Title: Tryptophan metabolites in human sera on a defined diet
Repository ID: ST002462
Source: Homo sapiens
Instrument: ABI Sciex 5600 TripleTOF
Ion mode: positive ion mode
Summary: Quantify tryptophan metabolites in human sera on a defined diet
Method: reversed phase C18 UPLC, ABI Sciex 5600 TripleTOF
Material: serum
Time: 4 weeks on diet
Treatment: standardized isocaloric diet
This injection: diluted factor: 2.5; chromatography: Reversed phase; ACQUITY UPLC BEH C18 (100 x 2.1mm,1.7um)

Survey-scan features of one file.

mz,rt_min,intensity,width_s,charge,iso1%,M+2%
158.168,11.62,1.8e3,16,-,-,-
228.219,11.69,7.7e3,9,1,14,-
250.204,11.69,7.1e3,9,1,16,-
310.271,11.69,1.3e3,16,-,-,-
211.190,11.69,1.2e3,11,-,-,-
193.178,11.69,8.7e2,9,-,-,-
268.217,11.69,7.2e2,11,-,-,-
229.167,11.73,1.6e3,11,-,-,-
315.251,11.77,2.5e4,14,1,25,-
378.328,11.77,2.3e3,12,-,-,-
333.263,11.77,1.3e3,25,-,-,-
257.202,11.77,1.0e3,16,-,-,-
336.288,11.81,6.5e3,12,-,-,-
296.290,11.81,5.0e3,12,1,26,-
278.278,11.81,1.4e3,12,-,-,-
292.220,11.81,1.3e3,7,-,-,-
369.229,11.81,8.9e2,14,-,-,-
355.249,11.85,4.3e4,12,1,24,-
429.297,11.85,4.2e3,14,-,-,-
383.219,11.85,3.3e3,11,-,-,-
499.310,11.85,2.8e3,11,-,-,-
411.285,11.85,2.0e3,11,-,-,-
368.320,11.85,1.6e3,9,-,-,-
459.313,11.85,1.5e3,9,-,-,-
330.301,11.85,1.1e3,18,1,24,-
441.298,11.85,9.3e2,23,-,-,-
145.135,11.88,2.0e3,7,-,-,-
257.098,11.88,1.3e3,9,-,-,-
311.218,11.92,2.4e4,7,1,21,-
271.220,11.92,1.2e4,7,1,21,-
289.233,11.92,7.0e3,7,-,-,-
383.247,11.92,1.4e3,23,-,-,-
264.221,11.96,1.2e3,9,-,-,-
411.245,11.96,1.2e3,7,-,-,-
242.237,11.96,7.4e2,9,-,-,-
262.206,12.00,1.5e3,11,-,-,-
251.152,12.00,1.2e3,9,-,-,-
211.154,12.00,1.1e3,7,-,-,-
240.221,12.00,7.9e2,9,-,-,-
255.186,12.00,7.3e2,11,-,-,-
336.288,12.04,8.3e3,11,1,22,-
455.277,12.04,8.0e3,11,1,24,6
352.285,12.04,5.4e3,21,1,22,13
296.290,12.04,3.6e3,9,1,24,-
415.280,12.04,3.1e3,9,1,27,-
278.278,12.04,1.4e3,14,-,-,-
299.171,12.04,1.0e3,9,1,33,-
358.336,12.08,2.1e3,7,1,37,-
389.321,12.11,5.3e3,9,-,-,-
311.217,12.11,2.3e3,9,-,-,-
271.219,12.11,2.1e3,12,-,-,-
448.355,12.11,8.9e2,7,1,30,-
295.277,12.11,8.2e2,12,-,-,-
394.340,12.19,1.9e3,18,-,-,-
276.223,12.19,1.8e3,7,-,-,-
309.166,12.19,9.9e2,9,-,-,-
443.314,12.23,7.4e3,18,1,26,-
483.312,12.23,6.2e3,18,-,-,-
245.104,12.23,3.3e3,9,-,-,-
461.328,12.23,2.9e3,16,-,-,-
425.301,12.23,2.8e3,16,-,-,-
149.037,12.23,2.3e3,11,-,-,-
177.071,12.23,1.3e3,9,-,-,-
281.203,12.23,8.9e2,11,-,-,-
389.321,12.27,6.1e3,14,-,-,-
367.337,12.27,2.1e3,7,-,-,-
403.312,12.27,1.2e3,18,-,-,-
121.111,12.27,8.3e2,11,-,-,-
297.200,12.27,7.4e2,14,-,-,-
350.270,12.34,3.9e3,18,1,26,-
254.239,12.34,2.7e3,14,-,-,-
397.265,12.34,2.3e3,16,-,-,-
357.266,12.34,1.3e3,14,-,-,-
368.283,12.34,8.4e2,46,-,-,-
440.320,12.34,7.6e2,9,-,-,-
447.343,12.38,9.6e2,18,1,25,-
437.265,12.38,7.9e2,9,-,-,-
491.374,12.38,7.5e2,14,-,-,-
229.167,12.42,1.9e4,7,1,17,-
334.272,12.42,8.9e3,32,1,22,-
294.275,12.42,5.3e3,9,-,-,-
469.297,12.42,3.4e3,9,1,37,-
312.288,12.42,3.3e3,18,1,21,-
251.152,12.42,3.0e3,7,-,-,-
255.239,12.42,1.8e3,9,-,-,-
68.016,12.42,1.2e3,34,-,-,-
369.267,12.46,1.0e4,16,1,29,-
329.269,12.46,4.6e3,9,-,-,-
373.316,12.46,1.3e3,14,-,-,-
332.258,12.46,1.2e3,11,1,25,-
122.107,12.46,1.1e3,97,1,11,-
355.300,12.46,1.0e3,14,-,-,-
310.272,12.46,1.0e3,21,-,-,-
124.975,12.46,9.3e2,16,-,-,-
253.167,12.46,9.0e2,9,-,-,-
228.219,12.46,9.0e2,18,-,-,-
337.237,12.46,8.0e2,16,-,-,-
277.174,12.46,7.7e2,14,-,-,-
54.012,12.50,1.9e4,99,-,-,-
357.319,12.50,9.1e3,18,-,-,-
276.223,12.50,4.1e3,21,-,-,-
242.237,12.50,2.7e3,9,1,20,-
264.222,12.50,2.5e3,11,-,-,-
236.225,12.50,1.8e3,14,-,-,-
219.197,12.50,9.8e2,18,-,-,-
325.234,12.57,6.0e4,16,1,17,-
285.236,12.57,4.9e4,11,-,-,-
429.298,12.57,4.3e3,16,-,-,-
338.304,12.57,4.1e3,9,1,24,-
281.202,12.57,1.2e3,16,-,-,-
347.220,12.57,1.2e3,11,-,-,-
241.205,12.57,8.2e2,23,-,-,-
286.175,12.65,2.2e4,16,-,-,-
381.269,12.65,1.1e3,9,-,-,-
447.312,12.65,9.0e2,7,-,-,-
299.218,12.69,1.3e3,9,-,-,-
249.213,12.69,7.0e2,14,-,-,-
251.154,12.73,8.6e3,7,-,-,-
350.269,12.73,3.8e3,9,-,-,-
328.284,12.73,3.1e3,9,-,-,-
348.254,12.73,1.1e3,14,-,-,-
279.262,12.73,7.1e2,18,-,-,-
311.217,12.77,8.2e3,7,1,27,-
483.312,12.77,7.1e3,9,-,-,-
378.284,12.77,6.6e3,9,1,24,-
209.138,12.77,6.5e3,12,-,-,-
443.316,12.77,5.9e3,7,1,33,9
316.319,12.77,3.5e3,11,-,-,-
298.305,12.77,2.7e3,16,-,-,-
229.167,12.77,2.4e3,9,-,-,-
271.219,12.77,2.3e3,14,-,-,-
417.294,12.77,2.0e3,9,1,29,-
342.317,12.77,1.9e3,60,2,49,-
265.169,12.77,1.6e3,7,-,-,-
411.283,12.77,1.5e3,12,-,-,-
290.236,12.77,1.3e3,11,-,-,-
461.329,12.77,1.1e3,16,-,-,-
280.292,12.77,8.6e2,11,-,-,-
366.266,12.77,7.6e2,16,-,-,-
462.331,12.77,7.3e2,16,-,-,-
324.325,12.80,2.3e3,11,1,24,-
371.285,12.80,1.5e3,11,1,23,-
252.258,12.80,1.0e3,23,1,19,-
257.202,12.84,3.0e3,11,1,29,-
406.363,12.84,2.0e3,9,-,-,-
357.342,12.84,1.4e3,11,-,-,-
313.176,12.84,8.5e2,16,-,-,-
214.203,12.84,7.6e2,11,-,-,-
349.232,12.84,7.4e2,11,-,-,-
383.283,12.88,5.8e4,7,1,26,5
463.285,12.88,3.9e4,7,1,30,6
343.286,12.88,3.5e4,7,1,25,-
361.298,12.88,1.4e4,9,-,-,-
424.391,12.88,6.6e3,9,-,-,-
417.331,12.88,1.2e3,16,-,-,-
465.337,12.92,7.2e2,16,-,-,-
373.300,12.96,1.3e3,9,-,-,-
395.371,12.96,1.1e3,14,-,-,-
461.361,12.96,8.2e2,18,-,-,-
380.318,12.96,7.0e2,18,-,-,-
292.258,13.00,2.4e3,11,1,31,-
350.269,13.00,1.7e3,12,-,-,-
344.282,13.00,1.0e3,25,-,-,-
339.252,13.03,8.1e3,9,-,-,-
256.254,13.03,7.2e3,9,-,-,-
338.304,13.03,6.4e3,16,-,-,-
299.254,13.03,5.7e3,14,-,-,-
298.306,13.03,5.6e3,14,-,-,-
316.319,13.03,4.2e3,16,-,-,-
278.239,13.03,4.0e3,9,-,-,-
195.157,13.03,3.5e3,9,-,-,-
317.267,13.03,2.6e3,16,-,-,-
431.313,13.03,2.3e3,9,-,-,-
177.144,13.03,1.2e3,9,-,-,-
339.303,13.03,1.1e3,14,-,-,-
295.221,13.03,7.7e2,9,-,-,-
415.258,13.07,2.4e4,9,-,-,-
437.243,13.07,1.8e4,9,-,-,-
497.330,13.07,1.5e4,9,1,37,6
457.332,13.07,1.2e4,9,1,37,-
391.328,13.07,2.5e3,16,1,29,-
475.344,13.07,1.9e3,9,-,-,-
268.255,13.07,1.4e3,12,-,-,-
290.240,13.07,1.4e3,16,1,29,-
371.363,13.07,1.2e3,7,-,-,-
336.287,13.11,7.3e3,18,-,-,-
195.121,13.11,4.2e3,11,-,-,-
296.290,13.11,4.2e3,16,1,24,-
314.303,13.11,3.9e3,14,1,20,-
167.086,13.11,3.3e3,9,-,-,-
425.301,13.11,1.8e3,7,-,-,-
357.340,13.11,1.2e3,16,1,23,-
354.300,13.11,8.2e2,12,-,-,-
385.302,13.11,7.8e2,14,-,-,-
426.406,13.15,1.8e4,9,-,-,-
428.412,13.15,1.5e3,9,1,27,-
186.203,13.15,1.3e3,14,-,-,-
468.362,13.19,8.1e3,9,-,-,-
421.268,13.19,1.1e3,12,-,-,-
403.293,13.19,9.3e2,18,-,-,-
